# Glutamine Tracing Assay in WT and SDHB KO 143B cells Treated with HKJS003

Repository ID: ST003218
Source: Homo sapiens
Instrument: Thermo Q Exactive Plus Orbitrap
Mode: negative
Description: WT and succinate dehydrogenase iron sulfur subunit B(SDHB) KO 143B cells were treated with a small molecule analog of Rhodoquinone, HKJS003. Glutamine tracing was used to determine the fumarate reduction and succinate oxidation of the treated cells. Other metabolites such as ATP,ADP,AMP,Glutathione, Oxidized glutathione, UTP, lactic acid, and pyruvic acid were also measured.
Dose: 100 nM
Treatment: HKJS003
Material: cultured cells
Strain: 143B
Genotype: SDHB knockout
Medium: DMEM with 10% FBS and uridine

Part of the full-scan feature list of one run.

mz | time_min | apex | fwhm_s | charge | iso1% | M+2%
110.043 | 2.11 | 4.8e4 | 6 | - | - | -
419.258 | 2.11 | 4.6e4 | 27 | - | - | -
135.055 | 2.11 | 4.6e4 | 6 | - | - | -
164.082 | 2.11 | 4.4e4 | 7 | - | - | -
429.080 | 2.13 | 3.7e5 | 9 | 1 | 29 | 4
807.596 | 2.13 | 1.5e5 | 27 | 1 | 37 | -
177.077 | 2.13 | 1.3e5 | 10 | - | - | -
202.073 | 2.13 | 1.0e5 | 9 | - | - | -
123.019 | 2.13 | 9.6e4 | 10 | - | - | -
108.056 | 2.13 | 8.7e4 | 7 | - | - | -
216.089 | 2.13 | 8.5e4 | 9 | - | - | -
161.046 | 2.13 | 8.4e4 | 9 | - | - | -
119.024 | 2.13 | 8.3e4 | 10 | - | - | -
133.059 | 2.13 | 7.9e4 | 10 | - | - | -
96.055 | 2.13 | 7.7e4 | 9 | - | - | -
211.134 | 2.13 | 7.6e4 | 20 | - | - | -
76.003 | 2.13 | 7.5e4 | 7 | - | - | -
190.073 | 2.13 | 7.4e4 | 10 | - | - | -
614.456 | 2.13 | 6.4e4 | 14 | - | - | -
135.030 | 2.13 | 6.3e4 | 9 | - | - | -
343.260 | 2.13 | 6.2e4 | 9 | - | - | -
78.958 | 2.13 | 5.5e4 | 33 | - | - | -
116.034 | 2.13 | 5.0e4 | 10 | - | - | -
237.089 | 2.13 | 5.0e4 | 7 | - | - | -
138.030 | 2.13 | 4.9e4 | 6 | - | - | -
91.176 | 2.13 | 4.7e4 | 19 | - | - | -
115.050 | 2.13 | 4.3e4 | 10 | - | - | -
365.118 | 2.14 | 8.0e4 | 7 | - | - | -
735.531 | 2.15 | 9.2e4 | 13 | - | - | -
219.175 | 2.15 | 7.8e4 | 20 | - | - | -
209.154 | 2.15 | 5.7e4 | 7 | - | - | -
183.138 | 2.15 | 5.0e4 | 13 | - | - | -
91.039 | 2.15 | 4.6e4 | 6 | - | - | -
642.487 | 2.16 | 4.5e4 | 16 | 1 | 51 | -
599.321 | 2.18 | 1.9e5 | 8 | 1 | 31 | 9
189.078 | 2.18 | 1.3e5 | 10 | - | - | -
253.145 | 2.18 | 1.2e5 | 11 | - | - | -
832.608 | 2.18 | 1.1e5 | 30 | - | - | -
761.547 | 2.18 | 1.1e5 | 16 | - | - | -
464.315 | 2.18 | 9.2e4 | 12 | 1 | 22 | -
230.997 | 2.18 | 7.3e4 | 6 | - | - | -
524.300 | 2.18 | 7.0e4 | 12 | - | - | -
236.078 | 2.18 | 5.9e4 | 6 | - | - | -
188.111 | 2.18 | 5.5e4 | 6 | - | - | -
169.123 | 2.18 | 5.3e4 | 39 | - | - | -
616.472 | 2.18 | 2.2e5 | 16 | 1 | 40 | 12
597.305 | 2.18 | 1.6e5 | 9 | 1 | 32 | -
522.284 | 2.18 | 1.3e5 | 10 | 1 | 28 | 11
619.290 | 2.18 | 5.5e4 | 11 | 1 | 46 | -
806.592 | 2.20 | 3.0e5 | 27 | - | - | -
329.191 | 2.20 | 2.7e5 | 6 | 1 | 16 | -
192.038 | 2.20 | 1.3e5 | 7 | - | - | -
571.290 | 2.20 | 4.7e4 | 10 | - | - | -
480.310 | 2.21 | 1.1e5 | 10 | 1 | 31 | -
436.284 | 2.21 | 1.0e5 | 10 | 1 | 19 | -
685.518 | 2.21 | 4.9e4 | 19 | - | - | -
478.294 | 2.23 | 9.9e4 | 10 | 1 | 34 | -
155.107 | 2.23 | 8.3e4 | 38 | - | - | -
437.268 | 2.23 | 7.5e4 | 10 | 1 | 35 | -
155.070 | 2.23 | 4.8e4 | 22 | - | - | -
498.290 | 2.23 | 8.6e4 | 8 | 1 | 39 | -
659.503 | 2.23 | 6.0e4 | 25 | - | - | -
171.059 | 2.25 | 2.8e5 | 9 | - | - | -
158.060 | 2.25 | 2.4e5 | 7 | - | - | -
193.048 | 2.25 | 2.3e5 | 9 | - | - | -
165.040 | 2.25 | 1.9e5 | 26 | - | - | -
355.074 | 2.25 | 1.6e5 | 7 | 1 | 25 | -
74.004 | 2.25 | 1.6e5 | 7 | - | - | -
270.026 | 2.25 | 7.7e4 | 9 | - | - | -
689.173 | 2.25 | 6.2e4 | 7 | 1 | 35 | -
83.273 | 2.25 | 5.9e4 | 6 | - | - | -
833.611 | 2.25 | 5.3e4 | 16 | - | - | -
184.961 | 2.25 | 4.7e4 | 10 | - | - | -
584.358 | 2.26 | 2.9e5 | 9 | 1 | 30 | 12
433.017 | 2.26 | 1.8e5 | 7 | 1 | 27 | -
568.363 | 2.26 | 1.3e5 | 10 | 1 | 25 | -
570.379 | 2.26 | 9.0e4 | 9 | 1 | 29 | -
566.346 | 2.26 | 4.7e4 | 12 | - | - | -
114.037 | 2.27 | 2.4e5 | 9 | - | - | -
417.074 | 2.27 | 1.3e5 | 7 | - | - | -
151.039 | 2.27 | 5.8e4 | 77 | - | - | -
158.027 | 2.27 | 4.5e4 | 6 | - | - | -
97.110 | 2.27 | 4.4e4 | 7 | - | - | -
183.010 | 2.27 | 4.3e4 | 9 | - | - | -
418.069 | 2.28 | 1.8e5 | 10 | 1 | 25 | -
435.252 | 2.28 | 1.5e5 | 10 | 1 | 33 | -
540.331 | 2.28 | 9.3e4 | 9 | - | - | -
604.327 | 2.28 | 5.5e4 | 10 | - | - | -
409.236 | 2.30 | 1.6e5 | 10 | 1 | 23 | -
834.622 | 2.30 | 4.6e4 | 23 | - | - | -
277.018 | 2.30 | 2.4e5 | 7 | - | - | -
494.326 | 2.30 | 7.2e4 | 12 | - | - | -
255.247 | 2.32 | 4.9e4 | 153 | - | - | -
542.347 | 2.33 | 2.3e5 | 9 | 1 | 29 | 8
351.033 | 2.33 | 1.2e5 | 7 | 1 | 25 | -
554.311 | 2.33 | 1.1e5 | 9 | 1 | 17 | -
307.112 | 2.35 | 3.4e5 | 8 | 1 | 17 | 5
395.257 | 2.35 | 6.6e4 | 11 | 1 | 22 | -
766.528 | 2.35 | 5.7e4 | 7 | - | - | -
370.108 | 2.35 | 4.7e4 | 7 | - | - | -
